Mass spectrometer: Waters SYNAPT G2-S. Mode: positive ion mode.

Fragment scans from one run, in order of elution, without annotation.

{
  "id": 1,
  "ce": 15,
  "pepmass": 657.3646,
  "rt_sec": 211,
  "ions": {"657.3646": 100}
}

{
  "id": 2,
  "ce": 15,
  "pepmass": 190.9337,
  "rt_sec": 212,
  "ions": {"92.0582": 20, "100.9296": 45, "111.9666": 50, "120.0786": 18, "135.0396": 55, "135.0459": 26, "144.0581": 35, "149.0718": 100, "150.9156": 56, "152.0643": 18, "167.0866": 30, "175.9159": 24, "175.9207": 22}
}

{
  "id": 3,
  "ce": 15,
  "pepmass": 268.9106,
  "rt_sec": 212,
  "ions": {"128.8730": 80, "136.9648": 100, "141.0500": 63, "141.9580": 83, "148.9237": 63, "166.9311": 90, "168.9143": 100, "170.9244": 80, "202.1068": 78, "211.8820": 63, "228.9147": 63, "229.0990": 59, "243.0650": 68, "251.8431": 100}
}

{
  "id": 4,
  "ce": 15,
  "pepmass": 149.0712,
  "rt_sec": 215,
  "ions": {"109.0123": 100, "128.5020": 60, "149.0692": 90}
}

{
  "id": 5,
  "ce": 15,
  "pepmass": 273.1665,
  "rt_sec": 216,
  "ions": {"105.0678": 30, "128.8715": 19, "143.0721": 23, "147.9098": 23, "150.0563": 17, "150.9166": 49, "155.8608": 17, "168.9236": 33, "189.8605": 32, "190.8727": 28, "216.1375": 26, "238.0832": 19, "261.8654": 49, "273.1655": 100}
}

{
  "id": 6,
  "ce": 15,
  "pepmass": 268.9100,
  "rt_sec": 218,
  "ions": {"98.9768": 66, "115.0527": 52, "124.9189": 73, "126.0243": 43, "131.0578": 47, "148.9209": 63, "150.9147": 52, "184.0060": 43, "188.9120": 46, "220.8573": 45, "228.8898": 53, "228.9659": 100, "254.9012": 43, "262.8045": 73}
}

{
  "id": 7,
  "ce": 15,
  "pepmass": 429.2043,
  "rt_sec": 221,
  "ions": {"147.0811": 47, "250.1105": 49, "253.1797": 99, "253.2984": 62, "254.1826": 100, "255.1467": 42, "274.7901": 43, "284.8038": 47, "293.7913": 68, "297.1872": 38, "319.9442": 38, "355.8035": 36, "397.1816": 53, "429.2081": 48}
}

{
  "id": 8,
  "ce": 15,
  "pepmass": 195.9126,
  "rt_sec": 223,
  "ions": {"72.9390": 34, "76.9342": 36, "80.0576": 53, "81.0684": 36, "89.9397": 69, "113.9622": 76, "115.9655": 33, "123.1167": 100, "123.8963": 36, "138.9534": 76, "143.0607": 71, "156.9638": 33, "166.9604": 78, "178.0232": 45}
}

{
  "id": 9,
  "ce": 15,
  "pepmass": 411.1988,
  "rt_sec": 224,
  "ions": {"121.1010": 20, "199.0210": 9, "201.1098": 7, "212.0602": 5, "217.0342": 7, "229.1048": 6, "235.1657": 100, "236.1734": 10, "255.7984": 5, "277.1750": 8, "290.1167": 6, "301.1394": 11, "358.2279": 5, "411.1978": 26}
}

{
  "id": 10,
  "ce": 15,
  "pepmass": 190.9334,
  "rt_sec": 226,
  "ions": {"79.0562": 40, "88.9643": 19, "102.0466": 22, "107.0470": 16, "110.9743": 20, "130.9095": 21, "132.9049": 100, "133.1024": 15, "145.0186": 25, "162.0652": 34, "169.9291": 36, "173.0803": 21, "174.0880": 18}
}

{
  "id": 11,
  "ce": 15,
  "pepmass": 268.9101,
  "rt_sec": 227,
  "ions": {"117.0700": 37, "128.0632": 54, "132.9011": 46, "139.9874": 38, "153.0198": 34, "156.9974": 43, "167.8708": 34, "184.8735": 39, "192.8691": 100, "195.0329": 35, "207.1934": 44, "210.1326": 40, "210.8810": 37, "210.8869": 40}
}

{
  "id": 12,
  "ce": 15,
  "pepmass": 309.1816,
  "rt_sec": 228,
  "ions": {"192.8711": 13, "209.8736": 100, "210.8715": 9, "210.8808": 7, "227.8820": 27, "227.8887": 10, "245.8928": 9, "250.8992": 35, "251.8982": 6, "268.9113": 5}
}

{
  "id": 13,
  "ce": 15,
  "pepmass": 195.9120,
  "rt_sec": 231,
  "ions": {"72.8787": 33, "72.9379": 71, "73.9433": 43, "96.0802": 38, "96.9642": 71, "115.9632": 38, "117.9333": 40, "120.9534": 47, "138.9513": 38, "160.0219": 45, "175.0076": 83, "190.8751": 100}
}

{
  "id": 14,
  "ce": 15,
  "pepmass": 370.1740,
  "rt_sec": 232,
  "ions": {"96.9120": 100, "189.0535": 58, "201.1645": 63, "221.1333": 56, "246.8051": 60, "250.0011": 52, "279.3119": 79, "282.0983": 48, "299.1807": 52, "302.2097": 76, "304.0366": 92, "347.8932": 48, "349.0335": 48, "353.1552": 56}
}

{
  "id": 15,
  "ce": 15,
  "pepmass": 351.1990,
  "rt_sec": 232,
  "ions": {"131.8539": 35, "209.1233": 43, "220.9936": 48, "228.8195": 100, "244.9327": 51, "253.0617": 59, "255.8682": 65, "260.1051": 41, "282.1755": 38, "288.8335": 46, "299.8493": 46, "316.0518": 33, "317.2498": 46, "319.0724": 97}
}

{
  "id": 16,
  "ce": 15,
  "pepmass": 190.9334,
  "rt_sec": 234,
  "ions": {"75.9130": 49, "99.9227": 44, "124.9239": 49, "127.8434": 63, "130.8284": 100, "133.0531": 61, "134.0230": 41, "135.0462": 76, "142.0802": 42, "149.0357": 58, "163.1128": 63, "163.8140": 46, "170.9561": 51, "179.7888": 58}
}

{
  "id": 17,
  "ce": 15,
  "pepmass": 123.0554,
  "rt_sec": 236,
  "ions": {"62.3520": 52, "123.0539": 100}
}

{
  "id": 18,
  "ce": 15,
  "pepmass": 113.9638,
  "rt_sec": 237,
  "ions": {"68.0670": 31, "73.0175": 100, "87.1133": 44, "95.1198": 40, "101.0740": 31, "102.8661": 40, "109.0824": 42, "110.8575": 71}
}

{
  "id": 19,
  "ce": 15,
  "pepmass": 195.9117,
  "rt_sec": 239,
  "ions": {"72.9356": 37, "74.9387": 80, "113.9640": 43, "118.9198": 28, "120.9402": 26, "120.9522": 26, "128.0619": 28, "133.9136": 100, "138.9507": 42, "164.0878": 44, "165.0715": 37}
}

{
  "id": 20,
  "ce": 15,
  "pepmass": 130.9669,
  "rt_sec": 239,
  "ions": {"100.9561": 95, "118.1289": 86, "124.9665": 100}
}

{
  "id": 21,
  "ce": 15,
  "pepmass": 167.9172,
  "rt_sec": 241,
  "ions": {"65.0385": 100, "72.9394": 46, "88.9543": 62, "89.9392": 32, "107.9514": 32, "113.9638": 34, "130.9652": 60, "141.0564": 36}
}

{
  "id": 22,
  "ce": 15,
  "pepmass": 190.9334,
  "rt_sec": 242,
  "ions": {"91.0585": 38, "102.8717": 43, "106.0704": 40, "107.0499": 100, "114.9345": 74, "132.9052": 72, "135.0421": 46, "150.9132": 90, "151.0522": 56, "151.9148": 74, "162.0833": 49, "165.0591": 100, "176.9226": 38, "189.0738": 62}
}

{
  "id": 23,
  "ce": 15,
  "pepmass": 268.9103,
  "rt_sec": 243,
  "ions": {"80.9829": 50, "158.8864": 78, "173.0796": 85, "174.8946": 76, "178.9027": 50, "187.0402": 61, "189.8685": 50, "191.9281": 100, "192.8628": 73, "194.9885": 65, "200.2118": 72, "203.9276": 78, "223.0011": 63, "227.1373": 85}
}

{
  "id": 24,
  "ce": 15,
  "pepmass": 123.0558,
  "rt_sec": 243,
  "ions": {"78.0346": 44, "106.0288": 27, "123.0536": 100}
}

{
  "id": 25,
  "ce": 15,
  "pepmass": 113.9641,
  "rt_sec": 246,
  "ions": {"55.5122": 100, "80.8947": 37, "95.6673": 41, "100.0254": 59}
}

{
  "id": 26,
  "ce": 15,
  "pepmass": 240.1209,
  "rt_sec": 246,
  "ions": {"113.9647": 50, "123.0439": 56, "128.8691": 52, "131.0165": 44, "131.0442": 44, "133.9110": 84, "139.8643": 60, "142.0924": 54, "149.9015": 54, "157.8920": 100, "174.9398": 50, "185.1292": 70, "186.7916": 58, "198.0603": 48}
}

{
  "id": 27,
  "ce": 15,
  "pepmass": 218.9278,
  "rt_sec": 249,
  "ions": {"55.9336": 22, "69.0696": 29, "105.0678": 21, "118.0672": 45, "130.9065": 24, "133.9108": 22, "138.9637": 56, "149.9238": 22, "151.9222": 100, "176.9023": 26, "191.0821": 26, "194.0237": 40, "209.8745": 69, "212.0727": 32}
}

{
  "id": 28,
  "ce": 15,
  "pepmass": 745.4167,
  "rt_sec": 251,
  "ions": {"273.2729": 1, "295.0436": 1, "338.0379": 1, "339.1152": 2, "376.7629": 1, "380.9972": 1, "395.1361": 1, "488.9993": 1, "538.0365": 1, "634.8529": 1, "655.3742": 1, "716.3019": 3, "737.7462": 1, "745.4153": 100}
}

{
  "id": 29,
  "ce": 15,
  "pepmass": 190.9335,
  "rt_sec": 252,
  "ions": {"103.1149": 25, "107.0489": 100, "117.8940": 12, "132.9021": 32, "135.0441": 21, "150.9096": 16, "150.9141": 20}
}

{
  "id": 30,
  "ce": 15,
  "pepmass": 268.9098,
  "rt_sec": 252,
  "ions": {"92.9200": 100, "131.0508": 100, "146.9724": 46, "172.1186": 43, "183.9179": 57, "186.8932": 52, "198.9278": 66, "208.1320": 38, "208.9019": 43, "210.8841": 38, "220.0787": 45, "244.8171": 55, "245.1288": 49, "250.8970": 46}
}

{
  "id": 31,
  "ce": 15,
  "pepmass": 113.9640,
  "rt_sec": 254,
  "ions": {"107.4230": 100}
}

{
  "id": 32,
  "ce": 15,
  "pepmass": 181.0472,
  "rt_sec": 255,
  "ions": {"56.9427": 48, "78.0458": 48, "97.9705": 70, "98.9606": 70, "100.9598": 71, "130.0303": 67, "145.0761": 39, "150.0541": 100, "151.0532": 59, "159.0784": 63, "165.0669": 43}
}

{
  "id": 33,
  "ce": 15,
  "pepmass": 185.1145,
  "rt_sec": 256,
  "ions": {"72.9368": 37, "90.0349": 68, "143.8983": 88, "145.0782": 49, "145.1042": 51, "151.0408": 100, "156.0457": 46}
}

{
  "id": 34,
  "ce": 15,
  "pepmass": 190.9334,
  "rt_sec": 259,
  "ions": {"74.9745": 59, "86.9747": 46, "107.0479": 26, "130.9091": 26, "132.0786": 76, "132.9045": 100, "132.9663": 26, "145.9779": 34, "150.9142": 25, "152.9850": 30}
}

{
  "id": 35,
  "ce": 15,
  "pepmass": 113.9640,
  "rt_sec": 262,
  "ions": {"53.7970": 100, "86.4773": 68, "104.8026": 75}
}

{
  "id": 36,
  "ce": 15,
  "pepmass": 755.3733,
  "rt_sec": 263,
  "ions": {"157.0610": 63, "213.0915": 68, "327.0683": 73, "407.9701": 73, "455.0335": 87, "482.4738": 77, "620.1508": 78, "637.4744": 93, "645.2948": 97, "673.6451": 77, "680.9145": 57, "682.8347": 100, "741.3090": 82, "747.6959": 63}
}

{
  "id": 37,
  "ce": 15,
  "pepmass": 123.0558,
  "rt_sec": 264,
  "ions": {"123.0533": 100}
}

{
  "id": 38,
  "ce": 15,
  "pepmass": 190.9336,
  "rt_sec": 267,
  "ions": {"107.0474": 57, "132.9061": 48, "135.0435": 100, "138.8954": 93, "150.9149": 60, "168.9244": 58, "174.1815": 65, "175.1394": 53}
}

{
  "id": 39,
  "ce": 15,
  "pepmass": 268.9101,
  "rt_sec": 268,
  "ions": {"132.0806": 100, "147.0110": 57, "149.9027": 34, "153.0006": 39, "153.9098": 49, "156.8902": 37, "159.1183": 45, "160.1925": 33, "165.0561": 36, "189.0251": 34, "209.0506": 53, "210.0536": 38, "210.8786": 55, "214.0098": 39}
}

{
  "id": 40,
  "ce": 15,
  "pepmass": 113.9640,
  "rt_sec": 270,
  "ions": {"50.0308": 54, "66.9949": 100, "67.0322": 31, "68.8782": 62, "81.9107": 44, "98.8574": 64, "99.8618": 33, "108.0890": 29, "112.0384": 46}
}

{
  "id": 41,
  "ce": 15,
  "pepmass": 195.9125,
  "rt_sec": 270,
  "ions": {"107.0216": 19, "120.9535": 15, "124.9055": 10, "128.0546": 15, "128.0597": 17, "138.9529": 31, "143.0747": 35, "154.9662": 22, "156.0398": 12, "156.9614": 13, "166.1497": 11, "168.0512": 24, "170.0952": 100, "183.0669": 20}
}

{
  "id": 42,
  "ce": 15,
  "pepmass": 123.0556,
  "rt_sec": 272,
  "ions": {"85.9916": 34, "96.0442": 40, "100.9809": 87, "123.0532": 100}
}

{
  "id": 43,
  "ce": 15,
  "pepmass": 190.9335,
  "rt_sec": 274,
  "ions": {"87.9728": 33, "129.9018": 21, "132.9034": 100, "134.9019": 49, "189.0363": 40}
}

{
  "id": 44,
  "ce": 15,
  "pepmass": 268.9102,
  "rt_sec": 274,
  "ions": {"107.9879": 81, "132.9060": 62, "136.0638": 55, "148.9251": 83, "149.9069": 66, "152.0596": 79, "156.0564": 51, "166.9371": 100, "171.8778": 87, "192.8734": 55, "201.1014": 60, "210.8785": 49, "210.8857": 95, "250.8985": 64}
}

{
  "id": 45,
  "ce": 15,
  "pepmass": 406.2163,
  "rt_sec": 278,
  "ions": {"170.8567": 3, "184.1077": 3, "222.0020": 3, "224.8834": 4, "264.8008": 2, "285.8747": 3, "332.0224": 3, "335.9220": 3, "346.8242": 3, "354.1234": 3, "390.1345": 5, "403.9243": 3, "406.2146": 100, "406.2206": 42}
}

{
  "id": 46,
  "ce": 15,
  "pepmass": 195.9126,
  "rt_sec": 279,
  "ions": {"72.9374": 73, "74.0962": 56, "96.9608": 23, "98.9616": 39, "111.9674": 21, "113.9618": 100, "116.9608": 34, "117.9344": 31, "120.0447": 31, "124.9007": 31, "139.8837": 25, "156.9631": 51, "174.9830": 27}
}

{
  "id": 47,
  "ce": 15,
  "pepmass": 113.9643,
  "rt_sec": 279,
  "ions": {"58.3549": 100, "58.4137": 100}
}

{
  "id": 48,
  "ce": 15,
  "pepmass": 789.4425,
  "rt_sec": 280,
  "ions": {"118.1574": 1, "224.1008": 1, "250.9767": 1, "333.0675": 2, "515.6703": 1, "586.8314": 1, "597.4387": 1, "650.5107": 1, "650.5263": 1, "700.8301": 2, "719.1508": 1, "722.5606": 2, "753.1420": 2, "789.4421": 100}
}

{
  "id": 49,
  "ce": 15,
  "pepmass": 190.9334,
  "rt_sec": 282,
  "ions": {"53.0035": 93, "107.0496": 100, "108.0525": 93, "132.9021": 89, "135.0445": 86, "150.9126": 71, "177.8352": 57, "183.2085": 61}
}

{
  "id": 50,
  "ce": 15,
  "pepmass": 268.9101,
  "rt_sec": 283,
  "ions": {"116.9490": 100, "132.9300": 46, "148.9194": 56, "149.9229": 36, "158.8883": 30, "164.9266": 27, "166.9357": 84, "166.9822": 29, "169.8693": 33, "169.9319": 34, "171.8520": 45, "171.8573": 28, "198.9277": 28, "210.8798": 67}
}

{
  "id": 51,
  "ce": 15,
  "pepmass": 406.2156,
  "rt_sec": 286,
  "ions": {"56.9632": 3, "91.9131": 3, "117.8535": 2, "175.1219": 3, "191.1243": 3, "257.0078": 2, "264.7998": 2, "295.7386": 2, "307.8464": 2, "337.7567": 2, "374.6977": 3, "399.2151": 2, "400.6507": 3, "406.2146": 100}
}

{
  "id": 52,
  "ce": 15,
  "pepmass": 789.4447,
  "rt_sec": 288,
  "ions": {"119.0357": 11, "341.2994": 10, "345.9947": 11, "403.0125": 16, "438.9126": 11, "481.7804": 11, "548.6754": 11, "603.0202": 13, "649.5286": 18, "650.5327": 13, "729.7324": 16, "782.3447": 11, "785.2984": 16, "789.4339": 100}
}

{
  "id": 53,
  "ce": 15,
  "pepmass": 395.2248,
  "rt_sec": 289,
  "ions": {"104.0187": 22, "129.9736": 25, "133.9829": 19, "211.2206": 25, "220.0750": 22, "248.8248": 33, "256.8040": 29, "268.8534": 31, "270.8463": 18, "276.7993": 76, "283.1251": 100, "306.2047": 18, "312.8364": 17, "345.9299": 17}
}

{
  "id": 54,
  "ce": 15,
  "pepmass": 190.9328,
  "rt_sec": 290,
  "ions": {"91.0516": 28, "107.0495": 100, "112.9004": 31, "118.9804": 41, "132.9041": 78, "133.8942": 59, "135.0446": 33, "147.9900": 52, "149.9041": 67, "179.0806": 41}
}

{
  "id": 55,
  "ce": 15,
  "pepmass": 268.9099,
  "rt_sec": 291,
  "ions": {"105.0710": 51, "115.0564": 55, "123.9985": 72, "128.0591": 51, "132.9010": 53, "153.8686": 60, "165.0674": 81, "168.0674": 51, "173.8627": 83, "178.8727": 66, "184.8771": 60, "208.9040": 57, "231.8353": 87, "232.8262": 100}
}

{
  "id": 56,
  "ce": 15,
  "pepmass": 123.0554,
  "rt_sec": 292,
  "ions": {"118.8425": 91, "123.0536": 100}
}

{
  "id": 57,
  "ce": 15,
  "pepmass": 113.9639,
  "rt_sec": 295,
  "ions": {"77.9041": 44, "78.9255": 100}
}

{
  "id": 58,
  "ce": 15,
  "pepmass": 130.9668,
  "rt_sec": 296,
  "ions": {"113.9584": 100}
}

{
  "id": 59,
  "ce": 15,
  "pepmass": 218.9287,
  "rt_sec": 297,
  "ions": {"92.0469": 25, "116.9497": 48, "119.0380": 53, "120.9625": 17, "126.0242": 19, "133.9128": 25, "134.9429": 20, "144.0788": 58, "151.9212": 100, "158.0666": 26, "179.2176": 22, "202.0948": 19, "216.0746": 20, "217.0920": 47}
}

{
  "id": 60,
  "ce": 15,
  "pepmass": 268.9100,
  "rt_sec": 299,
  "ions": {"101.9414": 57, "109.9819": 100, "139.8642": 83, "149.9094": 45, "171.0190": 45, "177.0201": 49, "182.9411": 63, "186.8804": 67, "192.8687": 79, "198.9258": 55, "198.9344": 57, "208.8832": 73, "210.8772": 53, "233.0168": 53}
}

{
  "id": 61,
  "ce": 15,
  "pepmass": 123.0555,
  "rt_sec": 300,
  "ions": {"80.0482": 95, "116.9643": 48, "123.0535": 100}
}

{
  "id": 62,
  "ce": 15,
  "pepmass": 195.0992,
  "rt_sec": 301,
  "ions": {"64.0643": 43, "76.9961": 45, "79.0574": 48, "82.9629": 55, "105.8819": 100, "112.0768": 51, "126.1173": 40, "132.9548": 40, "134.9011": 40, "137.8581": 63, "138.9617": 46, "171.8632": 40, "183.9207": 40, "195.1031": 37}
}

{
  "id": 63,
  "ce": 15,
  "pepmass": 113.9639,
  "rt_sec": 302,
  "ions": {"59.6533": 100, "72.9426": 81, "99.8924": 70}
}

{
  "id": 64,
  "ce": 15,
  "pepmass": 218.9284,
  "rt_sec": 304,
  "ions": {"102.0487": 46, "105.0712": 44, "115.0541": 71, "120.9510": 63, "131.9206": 63, "133.9122": 100, "135.9797": 44, "136.9214": 83, "138.9653": 100, "143.0747": 85, "150.9173": 67, "165.0735": 76, "174.0990": 83, "195.9435": 51}
}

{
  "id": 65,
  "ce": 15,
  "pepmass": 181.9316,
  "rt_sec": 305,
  "ions": {"95.9737": 100, "98.9616": 42, "100.9573": 58, "134.9461": 40, "150.9198": 48, "151.0476": 33, "153.0712": 89}
}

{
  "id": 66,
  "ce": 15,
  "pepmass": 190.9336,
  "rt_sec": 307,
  "ions": {"107.0492": 49, "110.9745": 49, "132.9018": 49, "132.9071": 71, "135.0446": 100, "150.9150": 97, "175.9188": 51}
}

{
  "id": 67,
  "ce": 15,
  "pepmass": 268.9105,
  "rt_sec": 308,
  "ions": {"68.0571": 27, "105.0539": 33, "118.0688": 17, "134.9191": 22, "162.0909": 26, "167.0762": 30, "184.1284": 21, "185.8854": 21, "187.8437": 18, "204.8861": 19, "210.8803": 100, "214.8973": 21, "215.0107": 17, "239.0792": 18}
}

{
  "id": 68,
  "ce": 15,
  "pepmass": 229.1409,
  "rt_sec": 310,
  "ions": {"58.9441": 51, "77.9684": 78, "117.0598": 71, "130.8990": 64, "132.9050": 60, "145.8775": 100, "148.9078": 58, "150.9146": 95, "167.9497": 58, "168.9249": 53, "171.9492": 44, "186.7925": 64, "191.9381": 64, "216.8449": 49}
}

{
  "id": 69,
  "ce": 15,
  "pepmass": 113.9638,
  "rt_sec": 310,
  "ions": {"60.5579": 100, "104.1770": 89}
}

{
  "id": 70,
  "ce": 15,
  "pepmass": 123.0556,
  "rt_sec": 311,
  "ions": {"123.0567": 100}
}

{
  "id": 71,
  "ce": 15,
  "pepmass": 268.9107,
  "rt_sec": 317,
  "ions": {"92.9655": 22, "127.8625": 23, "137.8684": 23, "142.0778": 22, "149.9016": 24, "155.8593": 28, "183.9232": 32, "184.0001": 40, "205.8649": 37, "210.1413": 29, "210.8865": 100, "214.0115": 45, "227.8850": 29, "228.8965": 22}
}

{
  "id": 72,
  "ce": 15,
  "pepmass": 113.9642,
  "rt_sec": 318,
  "ions": {"53.0774": 51, "56.0737": 100, "59.0094": 53, "65.9491": 42, "72.0596": 28, "74.9261": 51, "91.9121": 89, "99.9457": 34}
}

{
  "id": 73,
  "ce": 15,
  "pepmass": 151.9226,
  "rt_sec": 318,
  "ions": {"92.0486": 72, "109.9695": 40, "113.9667": 100, "114.9613": 55, "119.0381": 83, "124.0204": 63}
}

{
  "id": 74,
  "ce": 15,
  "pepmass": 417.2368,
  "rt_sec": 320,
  "ions": {"89.0605": 43, "133.0848": 63, "146.1797": 37, "175.9912": 39, "205.1011": 63, "235.0076": 44, "248.8292": 100, "249.8308": 57, "285.8101": 51, "330.8408": 47, "331.8048": 40, "339.8308": 37, "357.8015": 40, "409.8108": 56}
}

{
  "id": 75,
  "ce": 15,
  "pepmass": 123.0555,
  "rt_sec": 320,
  "ions": {"80.0483": 100, "106.3066": 21, "106.3419": 20, "113.9060": 26, "123.0546": 39}
}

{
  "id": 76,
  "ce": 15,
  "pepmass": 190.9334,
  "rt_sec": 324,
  "ions": {"81.0703": 72, "132.9008": 35, "135.0435": 100, "144.0655": 65, "150.0481": 60, "177.0700": 38}
}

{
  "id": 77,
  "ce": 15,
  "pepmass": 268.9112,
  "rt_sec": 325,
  "ions": {"115.0589": 68, "145.0738": 51, "146.1074": 65, "149.9059": 72, "156.0950": 47, "158.8867": 100, "163.0319": 60, "164.9827": 49, "167.9351": 65, "174.2208": 46, "184.9390": 56, "190.1208": 44, "198.9306": 95, "208.9432": 58}
}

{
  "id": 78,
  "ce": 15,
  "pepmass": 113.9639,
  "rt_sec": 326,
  "ions": {"64.0937": 48, "65.9462": 35, "67.9058": 51, "71.9461": 100, "76.9330": 52, "86.0151": 54, "106.8440": 57, "109.9405": 44}
}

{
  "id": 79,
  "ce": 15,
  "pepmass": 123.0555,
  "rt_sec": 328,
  "ions": {"80.0502": 100}
}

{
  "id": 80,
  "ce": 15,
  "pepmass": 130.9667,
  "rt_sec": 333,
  "ions": {"71.9303": 40, "98.9617": 100, "115.9673": 57}
}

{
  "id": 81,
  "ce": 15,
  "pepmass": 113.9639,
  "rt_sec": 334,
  "ions": {"53.9464": 53, "58.0198": 81, "62.9289": 100, "63.0234": 44, "77.9529": 88, "87.8723": 100, "92.0785": 94, "98.0202": 50, "106.9368": 50}
}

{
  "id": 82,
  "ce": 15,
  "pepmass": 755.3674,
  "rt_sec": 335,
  "ions": {"74.0230": 66, "184.0728": 80, "326.0476": 82, "385.2782": 62, "446.9994": 63, "500.2629": 68, "508.7731": 52, "588.2678": 68, "590.2900": 100, "634.3298": 54, "639.7862": 59, "702.3312": 92, "726.0256": 55, "755.3652": 100}
}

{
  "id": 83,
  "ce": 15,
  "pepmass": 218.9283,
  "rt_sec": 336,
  "ions": {"97.9344": 72, "120.9471": 52, "120.9567": 70, "138.9617": 58, "143.0760": 54, "144.0767": 50, "169.9298": 78, "171.0129": 82, "178.0736": 50, "188.9654": 56, "190.0795": 100, "194.1030": 70, "203.0990": 58, "217.1154": 58}
}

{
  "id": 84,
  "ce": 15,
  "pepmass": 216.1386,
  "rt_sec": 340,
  "ions": {"123.0294": 48, "145.0844": 34, "145.0892": 87, "148.1937": 35, "156.0801": 51, "159.1068": 36, "172.0611": 36, "172.0728": 44, "172.0783": 39, "173.0779": 88, "173.0837": 100, "186.0899": 54, "187.0941": 34, "201.1129": 69}
}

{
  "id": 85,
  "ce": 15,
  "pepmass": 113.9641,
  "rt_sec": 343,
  "ions": {"74.3254": 74, "83.7296": 59, "93.4529": 100}
}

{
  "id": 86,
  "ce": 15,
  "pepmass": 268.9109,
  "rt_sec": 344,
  "ions": {"112.8983": 33, "119.9197": 44, "132.9056": 80, "135.9637": 44, "143.0276": 60, "150.9139": 75, "155.8584": 100, "165.0712": 42, "166.9368": 33, "168.0626": 47, "172.8595": 62, "185.1324": 42, "210.8811": 42, "239.2327": 60}
}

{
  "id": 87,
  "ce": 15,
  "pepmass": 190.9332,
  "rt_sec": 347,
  "ions": {"55.9346": 59, "94.9424": 41, "105.0713": 59, "107.0495": 65, "132.9034": 43, "134.8979": 51, "135.0446": 57, "135.1709": 57, "144.8658": 89, "147.0919": 100, "150.9147": 41, "165.0684": 38, "178.8963": 68, "181.0573": 49}
}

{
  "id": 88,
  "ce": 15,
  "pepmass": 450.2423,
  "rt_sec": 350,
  "ions": {"183.1039": 1, "207.1191": 1, "223.9145": 1, "238.9971": 1, "323.7096": 1, "362.7631": 1, "378.4388": 1, "400.3903": 1, "413.1225": 1, "450.2426": 100}
}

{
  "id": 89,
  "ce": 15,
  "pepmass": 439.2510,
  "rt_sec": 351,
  "ions": {"101.1088": 70, "108.0433": 46, "133.0848": 81, "145.0999": 77, "177.1127": 61, "220.0428": 61, "252.0165": 71, "255.7897": 42, "259.7849": 100, "304.7420": 55, "309.0319": 65, "317.9990": 77, "345.7912": 51, "359.7844": 43}
}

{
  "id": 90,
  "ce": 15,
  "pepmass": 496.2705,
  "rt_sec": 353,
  "ions": {"121.1025": 71, "123.0052": 60, "126.0208": 69, "131.0834": 86, "152.0594": 58, "171.1176": 89, "217.1249": 69, "285.1505": 63, "333.1826": 78, "335.2390": 85, "359.9003": 78, "359.9410": 100, "409.4359": 82, "460.2514": 64}
}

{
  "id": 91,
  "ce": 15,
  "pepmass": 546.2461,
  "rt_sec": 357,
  "ions": {"148.0036": 2, "184.1340": 2, "332.9881": 1, "350.9638": 1, "369.8553": 1, "458.1068": 1, "481.2083": 1, "504.2247": 1, "523.0775": 1, "528.2384": 4, "528.3494": 1, "535.4337": 1, "536.7242": 1, "546.2459": 100}
}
